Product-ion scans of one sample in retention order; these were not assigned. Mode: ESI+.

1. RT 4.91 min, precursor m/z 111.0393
strong (>30%): 87.0038 96.0097 97.0129 97.0317 99.0065 111.0397

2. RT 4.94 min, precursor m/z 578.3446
strong (>30%): 89.0611 102.0661 111.0753 124.0835 164.1000 178.1158 331.1826 381.1651 411.4907 415.2779 477.2639 507.2483 542.8649 575.3154

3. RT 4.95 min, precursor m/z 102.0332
strong (>30%): 79.0211 88.0229 88.5254 97.0276 99.5295

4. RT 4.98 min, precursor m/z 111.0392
strong (>30%): 79.0223 87.0076 88.0230 91.0305 97.0265

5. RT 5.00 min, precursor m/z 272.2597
strong (>30%): 117.0580 135.0054 168.1743 219.2096 233.0681 235.9968 237.1801 253.0543 254.2637 255.0664 255.1659 255.2061
medium (5-30%): 91.8841 142.8566

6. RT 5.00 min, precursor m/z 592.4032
strong (>30%): 173.1003 189.1110 220.9269 227.1243 227.1576 231.1479 243.1723 245.1411 245.1759 294.2265 399.2382 419.2417 451.3174 521.3416

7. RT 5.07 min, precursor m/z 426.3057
strong (>30%): 171.1371
medium (5-30%): 135.0817 141.0872 172.1446 173.1487 181.1213 249.2361 287.1328 321.1223 335.1877 360.1483 406.1935 409.2800 426.3032

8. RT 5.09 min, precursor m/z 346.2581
strong (>30%): 125.8618 133.1021 151.1057 173.1240 222.8667 253.0039 253.1841 255.1047 265.2186 277.1327 287.2307 311.2287 326.2332 328.2291

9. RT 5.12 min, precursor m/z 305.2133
strong (>30%): 105.0929 139.1178 287.2045
medium (5-30%): 111.0818 175.0913 191.1254 207.0145 210.8592 231.0755 253.1209 261.1859 264.1339 283.0915 286.8635

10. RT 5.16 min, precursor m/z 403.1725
strong (>30%): 403.1701
medium (5-30%): 111.1194 161.0937 161.1341 173.0766 224.9426 226.8758 305.2531 341.1607 351.2436 367.2411 383.1706 387.1931 387.2478

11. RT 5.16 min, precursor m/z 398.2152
strong (>30%): 149.0594 215.1276
medium (5-30%): 95.0493 105.0331 141.0942 211.1014 215.1542 217.1285 220.9592 300.0930 321.2359 381.1973 382.2015 388.3401

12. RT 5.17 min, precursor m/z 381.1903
strong (>30%): 105.0316 149.0598 215.1268 259.1558 311.1651 326.2291
medium (5-30%): 106.0446 173.1185 177.1223 191.0757 193.1228 216.1322 260.1713 343.2311

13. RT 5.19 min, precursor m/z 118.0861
strong (>30%): 118.0872
medium (5-30%): 99.9524

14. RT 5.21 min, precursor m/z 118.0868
strong (>30%): 118.0869
medium (5-30%): 117.0666 117.0925

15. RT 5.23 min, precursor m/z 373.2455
strong (>30%): 113.0938 147.1169 195.1311 201.1472 215.1326 254.0704 267.0787 273.1787 312.1796 313.2083 327.2104 329.2308 335.1294 371.1452

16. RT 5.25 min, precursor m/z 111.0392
strong (>30%): 88.0268 94.0270 96.0112 97.0366 98.9849 99.0124 100.1135
medium (5-30%): 89.0931

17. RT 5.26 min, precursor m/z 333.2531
strong (>30%): 85.0664 101.0965 143.1063 149.0610 153.0816 153.1062 163.1112 193.1590 240.2671 274.2422 279.2314 295.2836 326.2044 333.2494

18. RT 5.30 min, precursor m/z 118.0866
strong (>30%): 76.8863 118.0876
medium (5-30%): 93.9518

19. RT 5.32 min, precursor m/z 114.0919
strong (>30%): 114.0922
weak (<5%): 92.5237

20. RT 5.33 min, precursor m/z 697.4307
strong (>30%): 115.1133 123.0388 211.0960 225.1011 243.1446 266.1279 276.0516 285.8544 293.2148 294.2165 419.0345 561.3348 679.4219 697.4377

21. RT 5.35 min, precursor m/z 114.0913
strong (>30%): 114.0932
medium (5-30%): 91.5453 97.0268 97.0640

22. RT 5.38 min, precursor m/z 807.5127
strong (>30%): 393.3076
medium (5-30%): 120.0908 126.0488 136.0539 143.1087 264.1533 290.8842 293.1161 391.2018 393.3561 394.3087 398.2676 438.1999 705.4402

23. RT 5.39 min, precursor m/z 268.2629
strong (>30%): 118.1036 125.0913 132.9828 139.0780 211.1017 217.0556 235.1274 238.2592 247.0879 249.1577 253.1778

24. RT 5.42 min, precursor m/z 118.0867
strong (>30%): 118.0868
medium (5-30%): 117.0732

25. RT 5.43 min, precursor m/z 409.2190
strong (>30%): 81.0730 182.0778 203.1173 257.1823 293.1740 337.2437 355.2832 392.3075 409.2164
medium (5-30%): 110.0701 199.1141 253.1335 325.2502 371.1493

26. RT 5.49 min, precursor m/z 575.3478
strong (>30%): 107.0543 132.9828 139.0733 171.1053 199.1693 200.1730 223.1398 312.1447 323.2205 351.3074 360.2238 378.1947 516.2975 540.3583

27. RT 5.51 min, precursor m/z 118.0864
strong (>30%): 118.0881
medium (5-30%): 116.9398

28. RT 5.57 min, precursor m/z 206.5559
strong (>30%): 105.0330 195.0395
medium (5-30%): 179.0006 196.0542 197.0059

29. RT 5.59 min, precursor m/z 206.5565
strong (>30%): 105.0329 179.0025 197.0078
medium (5-30%): 120.0820 160.9937 188.0979 195.0475 195.0784 204.0549

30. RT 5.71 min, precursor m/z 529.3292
strong (>30%): 107.0843 125.0913 133.0997 209.1881 215.1297 246.1886 261.1858 301.1893 329.0866 400.7508 473.0913 498.5114 519.0065 527.3263

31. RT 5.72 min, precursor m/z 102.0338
strong (>30%): 79.0187 84.9597 88.0230

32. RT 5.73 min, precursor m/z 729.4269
strong (>30%): 127.0345 133.1020 163.0627 251.1415 277.2351 287.1698 325.1137 327.1097 376.7500 379.2391 380.1455 568.0424 596.2435 644.0217

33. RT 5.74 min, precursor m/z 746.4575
strong (>30%): 115.1090 127.0389 145.0469 150.0981 163.0573 165.0847 325.1022 347.1874 405.3248 439.2783 442.3168 582.1442 679.4476 743.4805

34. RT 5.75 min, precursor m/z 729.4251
strong (>30%): 99.0423 117.0946 145.0459 163.0600 176.1107 177.1279 191.1364 233.1562 325.1115 390.0858 453.3048 501.3074 642.7009 687.8941

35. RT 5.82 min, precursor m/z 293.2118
strong (>30%): 151.1144 169.1100 177.1252 192.8469 231.2115 278.3253 285.9853 293.2125
medium (5-30%): 109.1044 257.2013 258.9930 275.1901 275.2239 291.2708

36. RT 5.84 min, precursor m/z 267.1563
strong (>30%): 267.1551
medium (5-30%): 107.0831 115.0770 141.0919 155.1398 161.1065 173.1526 192.9849 221.1988 249.1513 249.2046 251.1478 251.2014 252.1917

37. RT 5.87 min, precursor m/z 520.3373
strong (>30%): 127.0868 157.1219 195.1058 217.0847 239.1681 257.1788 321.2361 347.2315 367.2299 381.1577 399.1802 457.1982 471.8338 518.3499

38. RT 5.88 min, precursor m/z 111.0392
strong (>30%): 79.0187 91.9375 96.0092 99.0089

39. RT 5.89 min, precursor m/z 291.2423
strong (>30%): 85.1008 95.0881 96.0871 98.0968 116.0600 140.9242 161.1316 189.1543 190.1673 199.1719 201.0738 255.2319 257.2147 291.2448

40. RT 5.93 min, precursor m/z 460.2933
strong (>30%): 95.0883 105.0726 145.0990 188.1370 195.1190 227.1998 363.3113 380.3420 407.3274 425.2839 425.3331 457.3391
medium (5-30%): 109.0630 189.1315

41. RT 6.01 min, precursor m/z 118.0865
strong (>30%): 118.0863
medium (5-30%): 117.0515 118.0343 118.4731
weak (<5%): 118.4082

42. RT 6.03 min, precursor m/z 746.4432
strong (>30%): 257.1979 261.1118 278.2189 316.9322 325.1182 331.2176 349.2719 357.1565 406.3134 408.3235 413.2107 596.3743 692.2593 743.1276

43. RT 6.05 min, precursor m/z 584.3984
strong (>30%): 97.0307 145.0506 163.0582 165.0786 503.3634
medium (5-30%): 89.0631 113.0600 179.1097 181.0762 210.1236 323.8390 405.3150 505.2229 528.3278

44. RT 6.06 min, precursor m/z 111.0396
strong (>30%): 96.0093 97.0444 99.0102

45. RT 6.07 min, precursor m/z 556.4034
strong (>30%): 133.0828 227.2004 473.3466 539.3800 556.4032
medium (5-30%): 89.0630 109.1023 174.9991 211.1564 228.2041 414.2419 505.3416 531.7052 537.3885

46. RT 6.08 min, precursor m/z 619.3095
strong (>30%): 546.3449 619.3123
medium (5-30%): 131.0708 133.0950 153.1357 178.1186 187.1121 233.0862 243.1505 286.9946 337.0974 518.4042 617.3238 617.4966

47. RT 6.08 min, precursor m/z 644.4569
strong (>30%): 138.1393 173.1160 177.1291 201.1274 227.2015 228.2043 234.9321 405.2803 533.0262 561.4142 593.3392 627.4331 642.3859 644.4599

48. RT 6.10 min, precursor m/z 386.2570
strong (>30%): 107.0666 113.1306 188.1263
medium (5-30%): 84.0878 97.0287 107.0892 127.1473 137.1062 165.1293 206.1414 279.2278 304.1254 307.1700 377.2092

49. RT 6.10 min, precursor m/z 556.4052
strong (>30%): 177.1159 213.1485 227.1992 473.3455 539.3806
medium (5-30%): 166.1796 183.1737 195.1394 215.1237 219.1369 375.1964 454.3334 519.3324 527.2588

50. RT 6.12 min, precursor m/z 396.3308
strong (>30%): 296.2886 379.3028 380.3135
medium (5-30%): 133.0845 168.0608 191.0593 274.2542 297.2363 298.2420 310.1352 334.2019 377.2054 377.3290 379.1965

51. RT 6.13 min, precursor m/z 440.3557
strong (>30%): 89.0585 141.1226 227.2145 230.2571 246.1698 273.1754 295.1478 363.2294 365.1187 369.2862 399.1757 421.1937 423.3328 424.3336

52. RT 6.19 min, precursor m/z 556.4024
strong (>30%): 227.2003 539.3801
medium (5-30%): 119.0517 133.0914 137.0993 228.2029 228.2645 271.1617 271.2338 289.0527 399.2678 499.3418 515.2679 556.4013

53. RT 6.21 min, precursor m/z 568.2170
strong (>30%): 149.0598 193.0856
medium (5-30%): 105.0356 146.0967 150.0643 258.1202 297.2383 301.2135 341.1017 342.1064 385.1320 410.8261 487.3556 530.3472

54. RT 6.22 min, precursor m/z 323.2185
strong (>30%): 99.0423 109.1003 136.0608 169.0985 179.0698 219.0781 220.9299 229.1905 233.2198 291.1181 307.2572 308.2302 312.1621 321.2647

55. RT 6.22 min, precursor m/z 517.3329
strong (>30%): 119.0994 263.2331 370.0354 421.3523 438.3823 461.3308 517.3342
medium (5-30%): 132.9896 133.0798 139.0789 159.0795 162.0996 261.0284 499.1908

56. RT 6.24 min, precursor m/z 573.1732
strong (>30%): 200.0997 267.2119 511.3314 573.1779
medium (5-30%): 81.0694 102.0682 203.1398 255.2224 261.1054 265.0779 294.2401 331.1960 492.2726 496.2413

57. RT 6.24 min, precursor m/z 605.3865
strong (>30%): 605.3853
medium (5-30%): 95.0862 123.0916 193.1617 233.0771 239.1743 263.1621 305.1838 314.2412 317.2155 328.6935 333.1467 451.2202 527.4327

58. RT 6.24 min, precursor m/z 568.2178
strong (>30%): 91.0400 193.0862 222.1370 312.1971 365.1414 387.1542 406.7704 424.3123 461.2539 487.3574 488.3610 517.7572
medium (5-30%): 151.0615 163.0552

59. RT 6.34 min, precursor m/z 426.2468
strong (>30%): 149.0600 243.1596 366.1471
medium (5-30%): 85.1044 117.0902 133.9771 175.1383 207.1715 209.1304 222.9672 306.1741 369.1551 383.1628 414.2294

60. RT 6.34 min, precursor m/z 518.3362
strong (>30%): 133.1041 265.1619 289.1606 421.3496 421.3817 422.3599 438.3859
medium (5-30%): 97.0658 133.0893 177.1302 268.9922 311.6913 376.8963 457.2957

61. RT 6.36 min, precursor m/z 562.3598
strong (>30%): 124.0816 131.0753 133.0890 237.0392 265.1684 283.1755 291.2264 297.7112 336.8600 365.1308 377.2516 465.3715 482.4080 483.4046

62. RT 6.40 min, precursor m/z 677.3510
strong (>30%): 677.3499
medium (5-30%): 147.0811 155.0977 164.9213 167.0214 191.1116 251.0440 325.2823 352.1835 380.2232 525.3301 557.3992 661.1304 675.4375

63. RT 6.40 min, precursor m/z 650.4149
strong (>30%): 177.1163 570.4559 571.4548
medium (5-30%): 89.0587 133.0909 262.1924 271.2680 309.1699 365.1303 377.1632 553.4355 554.4401 570.5850 573.4662

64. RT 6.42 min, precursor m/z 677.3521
strong (>30%): 677.3509
medium (5-30%): 102.0662 121.0657 163.1060 176.1027 177.1121 193.1175 246.1512 273.2149 281.0947 344.8760 557.4036 661.8307 670.4335

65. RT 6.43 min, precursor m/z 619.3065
strong (>30%): 619.3075
medium (5-30%): 499.3613 500.3669
weak (<5%): 102.0703 227.1426 239.0810 239.1467 265.0999 293.2044 307.1910 323.2596 398.2515 455.3332 574.0042

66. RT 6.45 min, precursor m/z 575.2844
strong (>30%): 133.0850 456.3403 495.3849 575.2822
medium (5-30%): 177.1135 193.1203 291.2301 371.1683 391.2056 495.3165 496.3940 497.2208 536.8796 565.4349

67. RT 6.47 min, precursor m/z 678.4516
strong (>30%): 133.0862 291.2260 557.4061 600.4672 601.4749 669.9518 678.4592
medium (5-30%): 111.0756 177.1385 189.1299 239.1492 349.1832 644.3956 670.4407

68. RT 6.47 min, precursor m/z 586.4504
strong (>30%): 233.0773 569.4202 586.4487
medium (5-30%): 131.0710 145.0555 181.1482 203.1315 239.1407 361.2321 384.7917 419.1769 467.9216 485.3375 569.0145

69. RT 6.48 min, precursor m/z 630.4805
strong (>30%): 133.0860 187.0742 199.2123 203.0692 236.1314 292.2421 313.1219 317.8782 343.2169 486.3760 513.3806 514.3835 625.9089 630.4727

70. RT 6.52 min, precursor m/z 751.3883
strong (>30%): 751.3886
medium (5-30%): 117.0925 174.1586 175.1017 191.1199 367.2796 381.2666 410.2879 423.2011 465.1175 631.4344 649.4870 650.4504 651.4561

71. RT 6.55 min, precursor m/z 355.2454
strong (>30%): 99.1195 197.2195 355.2432
medium (5-30%): 77.0066 131.0914 163.1492 181.0705 197.0632 215.1443 230.1487 245.0639 276.2993 277.2220 353.2924

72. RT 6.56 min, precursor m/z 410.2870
strong (>30%): 311.2581 410.2907
medium (5-30%): 128.9516 295.1924 312.2641 312.2992 317.2086 318.2007 330.2490 337.2436 365.4305 391.3511 394.3259 408.1631

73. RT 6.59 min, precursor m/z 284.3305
strong (>30%): 284.3305
medium (5-30%): 85.0660 111.0786 113.1319 121.1052 129.0938 181.9114 209.1881 247.2471 257.7212 265.2528 265.9137 267.0333 269.2142

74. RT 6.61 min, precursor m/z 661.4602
strong (>30%): 87.0521 89.0605 111.0797 133.0878 149.0696 177.1175 261.1120 323.2543 345.2306 350.1607 577.0900 625.4114 652.9518 661.4575

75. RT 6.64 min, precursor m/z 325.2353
strong (>30%): 80.9442 100.0857 131.0846 149.1303 161.0990 171.1027 186.1047 191.1803 201.0092 203.1286 277.2285 281.2076 283.2553 323.2597

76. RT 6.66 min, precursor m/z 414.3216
strong (>30%): 85.0274 151.0956 188.1286 271.1478 272.1544 333.2983 334.3093 414.3224
medium (5-30%): 102.0521 108.0727 123.1180 139.9748 207.1458 319.2509

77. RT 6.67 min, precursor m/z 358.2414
strong (>30%): 95.0882 117.0559 147.1149 149.0623 163.0749 171.0169 196.1711 225.0174 265.2205 283.2620 305.2407 320.0402 325.2823 339.1629

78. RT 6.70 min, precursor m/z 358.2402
strong (>30%): 99.0805 139.0755 151.1104 163.0791 181.1052 183.1361 203.1823 277.2220 279.9859 281.2433 293.2112 336.6742 339.2548 341.2189

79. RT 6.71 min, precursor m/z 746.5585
strong (>30%): 746.5559
medium (5-30%): 109.1044 113.1319 125.1335 133.0875 134.0877 135.1025 233.1773 257.1757 362.2262 378.0206 648.1753 719.1066 730.5406

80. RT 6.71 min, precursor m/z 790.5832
strong (>30%): 117.0911 133.0845 173.1029 289.1980 773.5531 773.6188 790.5901
medium (5-30%): 85.1008 89.0612 131.0686 172.1417 221.1376 408.7054 775.5781

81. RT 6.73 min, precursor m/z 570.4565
strong (>30%): 133.0851 146.0991 249.1952 265.2010 374.2269 553.4345 554.4407 570.4546
medium (5-30%): 95.0862 206.1315 249.1638 285.1756 443.3289 567.3256

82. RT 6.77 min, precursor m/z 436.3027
strong (>30%): 436.3045
medium (5-30%): 195.1729 207.8763 421.3504
weak (<5%): 149.0575 188.1361 227.1997 348.2216 351.1621 361.2660 388.2701 393.4185 421.2592 434.3032

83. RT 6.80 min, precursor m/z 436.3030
strong (>30%): 436.3015
medium (5-30%): 89.0612 127.1452 133.0859 140.0691 215.1094 239.1480 248.0450 260.9900 261.1956 356.2769 421.3521 421.8348 422.3589

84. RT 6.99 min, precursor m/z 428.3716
strong (>30%): 188.1282 428.3767
medium (5-30%): 102.0573 107.9511 161.1345 189.1295 206.1411 283.2236 285.0721 311.3000 319.2020 321.2333 324.3232 397.2017

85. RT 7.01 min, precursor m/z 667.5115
strong (>30%): 339.2496 351.2502 352.2494
medium (5-30%): 93.0695 176.0818 207.2178 253.1400 269.1233 311.2499 337.2329 339.2960 340.2575 404.1851 665.4515

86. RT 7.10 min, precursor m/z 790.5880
strong (>30%): 89.0598 133.0832 790.5872
medium (5-30%): 173.1134 177.1101 207.0715 331.2141 438.3237 439.3252 450.3194 454.1006 459.3304 519.2874 774.5524

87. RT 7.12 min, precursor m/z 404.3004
strong (>30%): 76.0154 97.0287 101.0965 139.0779 143.1085 153.0938 188.1005 199.1448 217.1411 218.1492 270.1152 307.2676 355.2342 360.2576

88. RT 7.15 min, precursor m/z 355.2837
strong (>30%): 121.0986 263.2360 355.2789
medium (5-30%): 109.1003 111.0797 117.0538 120.9791 131.0937 149.1313 229.1635 229.2027 245.2294 265.2626 337.2750

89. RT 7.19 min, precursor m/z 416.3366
strong (>30%): 171.1313 188.1290 189.1288 416.3322
medium (5-30%): 89.0612 123.1166 127.1519 131.0777 188.1646 194.1964 206.1376 269.2534 287.3013 380.3200

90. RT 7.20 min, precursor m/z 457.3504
strong (>30%): 455.3117 457.3475
medium (5-30%): 171.1183 189.0096 203.1540 227.2086 284.2297 309.2292 391.0994 399.2162 399.3155 415.2177 427.4797 437.3096

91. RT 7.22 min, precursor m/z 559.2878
strong (>30%): 559.2892
medium (5-30%): 133.0871 137.1272 140.0669 177.1093 269.2501 273.2247 341.2051 425.3286 427.1385 439.3423 479.3917 480.3835 523.3661

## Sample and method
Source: Homo sapiens
MS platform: maXis
Treatment: common beauty products applied
Method: C18 positive ESI, maXis Q-TOF
Material: skin swab, Face
Time: week 5.5
Clinical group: healthy
Study: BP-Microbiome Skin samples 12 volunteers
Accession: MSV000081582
